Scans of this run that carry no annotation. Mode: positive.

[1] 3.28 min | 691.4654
81.035 / 127; 99.048 / 115; 107.055 / 310
109.072 / 150; 119.056 / 156; 123.052 / 258
125.067 / 117; 129.063 / 123; 133.073 / 112
135.090 / 160; 147.053 / 111; 147.091 / 123
151.086 / 121; 155.081 / 184; 161.107 / 271
165.066 / 156; 165.103 / 145; 179.119 / 222
181.063 / 190; 181.101 / 121; 183.115 / 517
189.106 / 180; 193.067 / 148; 193.140 / 110
209.134 / 153; 211.078 / 146; 223.151 / 999
224.155 / 121; 245.173 / 156; 251.112 / 218
263.188 / 226; 269.122 / 198; 307.216 / 139
329.237 / 118; 373.266 / 156; 391.240 / 133

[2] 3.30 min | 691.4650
95.054 / 230; 97.034 / 162; 105.041 / 134
107.055 / 226; 113.028 / 123; 119.057 / 130
123.052 / 350; 125.067 / 136; 129.066 / 189
139.014 / 141; 147.092 / 211; 149.106 / 147
151.087 / 208; 155.082 / 420; 161.074 / 124
161.111 / 213; 165.068 / 195; 175.124 / 137
177.104 / 137; 177.142 / 140; 179.121 / 167
181.065 / 120; 183.116 / 806; 213.143 / 120
215.159 / 137; 219.155 / 162; 223.150 / 999
251.109 / 204; 263.186 / 315; 277.129 / 141
295.143 / 129; 321.160 / 140; 347.252 / 165
373.225 / 175; 573.381 / 130; 689.157 / 220

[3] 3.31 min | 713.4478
480.982 / 33; 513.342 / 263; 514.331 / 57
644.018 / 30; 710.176 / 70; 711.149 / 57
713.447 / 999

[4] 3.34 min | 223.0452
84.926 / 303; 91.021 / 75; 96.903 / 80
101.918 / 86; 142.965 / 59; 145.954 / 67
148.998 / 999; 152.920 / 70; 158.947 / 56
160.979 / 120; 162.953 / 81; 167.030 / 62
176.956 / 129; 180.959 / 75; 189.001 / 105
190.980 / 164; 207.013 / 420; 208.990 / 240
209.994 / 75

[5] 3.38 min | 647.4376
95.017 / 272; 95.053 / 125; 97.031 / 144
99.048 / 93; 107.055 / 157; 109.071 / 135
111.051 / 86; 112.993 / 111; 121.072 / 80
123.052 / 242; 131.060 / 108; 133.073 / 125
135.090 / 84; 139.085 / 139; 145.074 / 163
147.091 / 196; 149.106 / 117; 151.088 / 102
155.082 / 191; 161.109 / 109; 163.086 / 80
165.067 / 91; 165.104 / 88; 167.048 / 121
175.127 / 116; 177.104 / 119; 183.116 / 501
187.126 / 101; 191.125 / 80; 205.139 / 146
223.151 / 999; 225.097 / 265; 249.168 / 94
251.110 / 86; 263.187 / 216; 347.218 / 115

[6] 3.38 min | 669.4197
329.150 / 10; 337.156 / 10; 353.202 / 10
359.016 / 26; 360.018 / 10; 363.963 / 9
454.782 / 9; 499.317 / 143; 500.324 / 37
513.338 / 156; 514.343 / 61; 593.400 / 10
607.422 / 17; 608.437 / 9; 609.395 / 14
622.029 / 32; 635.379 / 10; 667.406 / 80
669.420 / 999

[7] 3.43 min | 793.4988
95.017 / 150; 107.055 / 112; 123.051 / 229
133.073 / 120; 137.069 / 123; 139.086 / 113
147.092 / 206; 155.082 / 273; 159.094 / 119
161.108 / 116; 171.093 / 112; 183.116 / 433
191.122 / 116; 205.139 / 169; 215.150 / 117
223.150 / 999; 224.155 / 149; 225.094 / 433
231.161 / 137; 249.170 / 720; 251.110 / 242
277.130 / 112; 299.210 / 111; 303.149 / 115
305.236 / 153; 315.183 / 117; 333.195 / 247
337.261 / 167; 341.237 / 117; 359.248 / 132
511.340 / 114; 515.334 / 145; 516.338 / 120
529.354 / 141; 547.365 / 128; 633.419 / 247

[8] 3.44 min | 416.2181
71.013 / 33; 99.013 / 36; 101.028 / 175
152.923 / 36; 170.934 / 46; 220.108 / 33
253.097 / 72; 271.107 / 270; 272.109 / 43
289.120 / 268; 292.167 / 38; 311.143 / 127
329.150 / 171; 330.153 / 35; 337.158 / 999
338.161 / 156; 351.175 / 72; 355.174 / 38
365.191 / 56; 369.188 / 114; 381.186 / 98
382.197 / 32; 413.212 / 59

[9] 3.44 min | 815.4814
147.040 / 11; 193.061 / 11; 221.068 / 9
239.083 / 14; 253.106 / 12; 284.999 / 12
299.047 / 45; 300.042 / 12; 337.159 / 9
339.130 / 28; 355.063 / 34; 356.062 / 23
357.060 / 13; 359.020 / 9; 499.323 / 80
500.323 / 25; 593.419 / 22; 594.397 / 9
655.406 / 149; 656.407 / 33; 657.404 / 24
691.398 / 12; 813.461 / 31; 815.481 / 999

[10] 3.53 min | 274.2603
84.926 / 26; 88.042 / 150; 104.040 / 31
105.039 / 28; 106.057 / 76; 136.946 / 24
170.933 / 36; 184.035 / 22; 213.935 / 20
230.230 / 45; 256.247 / 244; 257.251 / 47
274.260 / 999

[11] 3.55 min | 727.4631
223.151 / 10; 271.108 / 13; 289.119 / 7
311.141 / 8; 329.153 / 14; 337.159 / 53
338.161 / 10; 381.187 / 7; 413.215 / 12
513.337 / 206; 514.341 / 55; 515.344 / 10
665.462 / 24; 666.465 / 9; 727.464 / 999

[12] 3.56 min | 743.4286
271.108 / 240; 272.113 / 32; 289.119 / 172
311.141 / 103; 329.153 / 270; 330.158 / 48
337.159 / 999; 338.162 / 194; 339.139 / 55
343.170 / 31; 351.173 / 57; 365.190 / 84
369.187 / 83; 381.187 / 140; 391.182 / 45
413.215 / 265; 414.217 / 57; 439.232 / 66
453.247 / 33; 651.378 / 57; 727.460 / 59
743.429 / 930

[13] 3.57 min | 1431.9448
727.464 / 999; 728.467 / 437; 729.470 / 114

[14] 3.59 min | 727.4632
271.107 / 11; 311.142 / 7; 329.152 / 11
337.159 / 39; 338.161 / 8; 513.337 / 227
514.339 / 63; 515.344 / 11; 665.463 / 23
666.464 / 10; 727.463 / 999

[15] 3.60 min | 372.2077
156.056 / 98; 158.036 / 172; 161.044 / 102
165.062 / 350; 166.052 / 107; 169.064 / 184
174.068 / 491; 178.071 / 380; 185.080 / 277
187.077 / 241; 194.086 / 999; 196.084 / 133
198.088 / 160; 200.087 / 115; 203.091 / 114
207.095 / 838; 215.094 / 110; 216.100 / 770
227.113 / 197; 236.118 / 143; 240.121 / 171
249.128 / 185; 253.129 / 257; 256.134 / 123
261.143 / 135; 265.141 / 256; 271.105 / 158
273.064 / 141; 282.154 / 92; 283.160 / 128
290.168 / 183; 291.159 / 796; 299.174 / 647
299.677 / 175; 325.192 / 98; 329.153 / 94

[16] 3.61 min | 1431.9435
621.403 / 62; 727.463 / 999; 728.468 / 440
729.469 / 130; 730.471 / 40; 749.451 / 49

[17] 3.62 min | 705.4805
95.017 / 117; 95.053 / 114; 96.996 / 128
97.032 / 121; 99.049 / 108; 105.039 / 107
107.055 / 205; 119.056 / 147; 121.072 / 115
123.052 / 241; 125.068 / 121; 129.027 / 518
133.074 / 107; 135.090 / 149; 139.085 / 128
145.075 / 130; 147.092 / 209; 149.107 / 122
151.086 / 122; 155.082 / 211; 161.108 / 167
163.088 / 118; 165.068 / 153; 165.104 / 145
173.110 / 120; 175.053 / 111; 183.116 / 536
191.122 / 124; 193.065 / 234; 211.077 / 133
223.151 / 999; 224.154 / 185; 237.095 / 167
251.112 / 193; 263.185 / 342; 277.130 / 108

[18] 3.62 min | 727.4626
337.159 / 18; 513.338 / 206; 514.341 / 57
515.343 / 11; 665.461 / 24; 666.468 / 7
725.443 / 8; 727.463 / 999

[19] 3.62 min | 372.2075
154.051 / 111; 156.055 / 134; 158.036 / 232
161.041 / 110; 165.062 / 472; 166.052 / 126
169.064 / 163; 174.068 / 497; 178.071 / 325
185.080 / 286; 186.069 / 117; 187.076 / 251
194.086 / 999; 198.089 / 243; 200.086 / 102
203.091 / 150; 207.095 / 826; 215.094 / 116
216.100 / 764; 218.104 / 115; 227.113 / 177
236.122 / 148; 240.121 / 222; 249.129 / 179
253.130 / 292; 256.134 / 106; 261.145 / 159
262.136 / 131; 265.143 / 176; 271.106 / 102
275.142 / 102; 289.118 / 99; 290.169 / 156
291.158 / 858; 299.174 / 478; 299.673 / 134

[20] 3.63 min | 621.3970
125.964 / 29; 269.923 / 27; 287.935 / 31
289.930 / 40; 290.916 / 36; 291.925 / 31
331.942 / 76; 333.939 / 35; 351.951 / 64
353.947 / 29; 393.963 / 179; 395.961 / 29
411.266 / 38; 413.969 / 104; 415.967 / 119
455.982 / 153; 457.981 / 60; 475.990 / 162
477.985 / 364; 478.981 / 40; 499.321 / 152
500.326 / 33; 540.003 / 898; 541.007 / 115
558.014 / 294; 619.382 / 51; 621.397 / 999

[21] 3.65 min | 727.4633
223.148 / 8; 329.152 / 7; 337.159 / 8
499.320 / 17; 513.336 / 212; 514.339 / 62
515.346 / 11; 665.463 / 25; 666.459 / 9
727.463 / 999

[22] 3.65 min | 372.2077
136.038 / 94; 145.042 / 95; 158.033 / 130
165.062 / 403; 169.045 / 103; 169.064 / 92
174.068 / 670; 178.071 / 439; 185.078 / 190
187.076 / 117; 194.086 / 750; 195.082 / 101
198.088 / 187; 200.086 / 150; 203.092 / 129
207.095 / 999; 215.093 / 100; 216.101 / 605
219.074 / 98; 227.112 / 263; 236.119 / 195
240.122 / 179; 241.112 / 110; 253.096 / 104
253.129 / 311; 261.147 / 121; 262.133 / 99
265.143 / 235; 270.153 / 122; 271.107 / 100
275.145 / 146; 290.168 / 168; 291.160 / 945
299.173 / 625; 299.677 / 334; 325.194 / 122

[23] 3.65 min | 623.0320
331.943 / 79; 351.949 / 46; 393.963 / 170
413.970 / 96; 415.965 / 91; 455.983 / 160
475.990 / 165; 477.985 / 336; 540.004 / 867
541.008 / 92; 558.015 / 268; 621.401 / 47
623.032 / 999

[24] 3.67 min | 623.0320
125.962 / 39; 269.922 / 44; 289.929 / 66
290.915 / 39; 291.925 / 39; 329.949 / 43
331.943 / 104; 351.948 / 79; 353.947 / 49
393.963 / 201; 395.959 / 48; 413.968 / 125
415.965 / 141; 455.982 / 161; 457.977 / 54
475.989 / 205; 477.984 / 325; 540.004 / 902
541.006 / 96; 558.015 / 332; 621.395 / 41
623.032 / 999

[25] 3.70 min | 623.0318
125.963 / 36; 269.922 / 41; 289.929 / 53
331.944 / 98; 333.940 / 42; 351.953 / 59
393.964 / 172; 413.970 / 109; 415.965 / 93
455.982 / 152; 457.977 / 50; 475.988 / 165
477.985 / 298; 540.004 / 777; 541.007 / 80
558.014 / 263; 623.032 / 999

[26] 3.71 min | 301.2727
119.055 / 51; 130.975 / 72; 133.074 / 50
148.985 / 83; 162.951 / 127; 164.959 / 58
165.066 / 100; 169.070 / 52; 170.937 / 53
180.960 / 73; 199.090 / 56; 211.126 / 83
240.214 / 999; 241.222 / 87; 253.135 / 55

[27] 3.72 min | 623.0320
289.929 / 68; 331.943 / 86; 351.949 / 74
353.947 / 43; 373.957 / 39; 393.962 / 192
413.970 / 119; 415.965 / 125; 455.982 / 174
457.978 / 64; 475.989 / 189; 477.984 / 348
540.004 / 832; 541.007 / 119; 558.014 / 289
623.031 / 999

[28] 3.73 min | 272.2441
74.895 / 195; 88.043 / 150; 102.059 / 233
106.057 / 375; 121.073 / 300; 130.976 / 203
132.899 / 174; 135.089 / 351; 136.946 / 250
144.994 / 188; 152.918 / 275; 154.962 / 146
158.903 / 218; 185.973 / 205; 188.896 / 190
192.892 / 169; 210.928 / 163; 229.055 / 199
254.234 / 999; 255.237 / 313; 256.246 / 574
272.243 / 203

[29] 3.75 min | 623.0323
269.923 / 39; 287.935 / 43; 289.931 / 59
291.926 / 39; 331.943 / 101; 333.939 / 39
351.950 / 85; 353.945 / 38; 393.964 / 208
395.960 / 40; 413.971 / 152; 415.966 / 127
455.982 / 179; 457.980 / 49; 475.990 / 228
477.984 / 352; 478.984 / 42; 540.004 / 906
541.009 / 106; 558.015 / 279; 559.018 / 40
623.032 / 999

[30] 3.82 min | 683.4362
129.031 / 80; 136.947 / 51; 151.085 / 46
158.941 / 51; 163.090 / 55; 165.062 / 46
165.081 / 46; 167.040 / 55; 245.175 / 48
251.113 / 50; 263.182 / 91; 277.129 / 46
291.145 / 63; 299.047 / 49; 337.163 / 48
349.145 / 53; 355.065 / 55; 359.025 / 52
429.080 / 77; 513.343 / 162; 514.332 / 83
522.832 / 56; 622.030 / 118; 681.408 / 191
683.435 / 999

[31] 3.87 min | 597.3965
219.094 / 32; 223.150 / 61; 299.058 / 39
392.847 / 35; 595.313 / 45; 597.397 / 999

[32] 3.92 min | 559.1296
419.982 / 69; 559.128 / 999

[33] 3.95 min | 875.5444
99.051 / 133; 119.056 / 109; 123.052 / 143
125.071 / 109; 129.028 / 265; 135.089 / 116
145.074 / 109; 147.091 / 219; 151.085 / 100
155.081 / 205; 163.090 / 140; 165.066 / 179
173.109 / 118; 179.085 / 109; 181.063 / 140
183.115 / 238; 197.133 / 105; 201.142 / 126
223.151 / 999; 224.154 / 186; 237.093 / 140
245.174 / 215; 249.129 / 144; 251.112 / 145
263.185 / 242; 269.121 / 136; 277.130 / 140
334.195 / 101; 355.217 / 106; 393.219 / 104
405.256 / 116; 569.382 / 203; 570.377 / 113
602.415 / 123; 619.410 / 182; 651.451 / 115

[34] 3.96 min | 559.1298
288.913 / 46; 338.337 / 41; 370.185 / 43
378.163 / 41; 411.168 / 76; 557.322 / 43
559.129 / 999

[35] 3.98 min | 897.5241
223.148 / 66; 426.218 / 55; 449.015 / 61
495.314 / 78; 686.428 / 72; 709.452 / 244
710.464 / 70; 711.449 / 66; 763.607 / 59
897.524 / 999

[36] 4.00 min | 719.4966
99.049 / 94; 101.029 / 189; 107.054 / 85
119.057 / 148; 123.052 / 216; 129.042 / 84
131.058 / 95; 137.069 / 127; 143.044 / 999
147.091 / 88; 149.107 / 194; 153.100 / 90
159.091 / 96; 161.107 / 94; 163.088 / 87
165.068 / 81; 175.053 / 90; 179.119 / 87
183.118 / 396; 189.069 / 105; 195.081 / 91
207.081 / 413; 223.151 / 703; 224.153 / 179
251.112 / 286; 255.176 / 102; 263.184 / 347
265.131 / 128; 287.184 / 103; 289.203 / 107
307.213 / 90; 317.166 / 87; 323.179 / 92
373.265 / 82; 387.246 / 102; 644.008 / 119

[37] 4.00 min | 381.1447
110.947 / 51; 120.014 / 56; 124.017 / 49
136.038 / 54; 145.044 / 161; 152.015 / 163
154.051 / 218; 156.054 / 168; 157.077 / 62
159.007 / 49; 160.059 / 54; 165.062 / 561
174.068 / 688; 176.071 / 156; 177.002 / 49
178.069 / 74; 185.080 / 414; 193.095 / 74
194.086 / 999; 195.043 / 48; 198.088 / 167
203.092 / 85; 207.095 / 614; 211.050 / 60
215.073 / 61; 216.102 / 616; 222.112 / 68
227.111 / 129; 240.123 / 115; 249.120 / 52
256.136 / 87; 265.142 / 61; 281.084 / 74
331.204 / 69; 339.189 / 132; 381.140 / 99

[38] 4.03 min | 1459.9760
738.471 / 81; 738.972 / 71; 739.474 / 35
741.480 / 999; 742.483 / 704; 743.486 / 184
744.490 / 35

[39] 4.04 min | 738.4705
194.086 / 21; 207.095 / 45; 216.101 / 37
240.121 / 45; 256.135 / 45; 265.141 / 410
266.143 / 28; 337.158 / 22; 379.216 / 674
379.718 / 292; 380.219 / 90; 513.337 / 606
514.341 / 120; 624.401 / 28; 738.471 / 999

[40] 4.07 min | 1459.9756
741.479 / 999; 742.483 / 396; 743.486 / 100

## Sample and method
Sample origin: Rivulariaceae (cyanobacteria)
Mass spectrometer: maXis
This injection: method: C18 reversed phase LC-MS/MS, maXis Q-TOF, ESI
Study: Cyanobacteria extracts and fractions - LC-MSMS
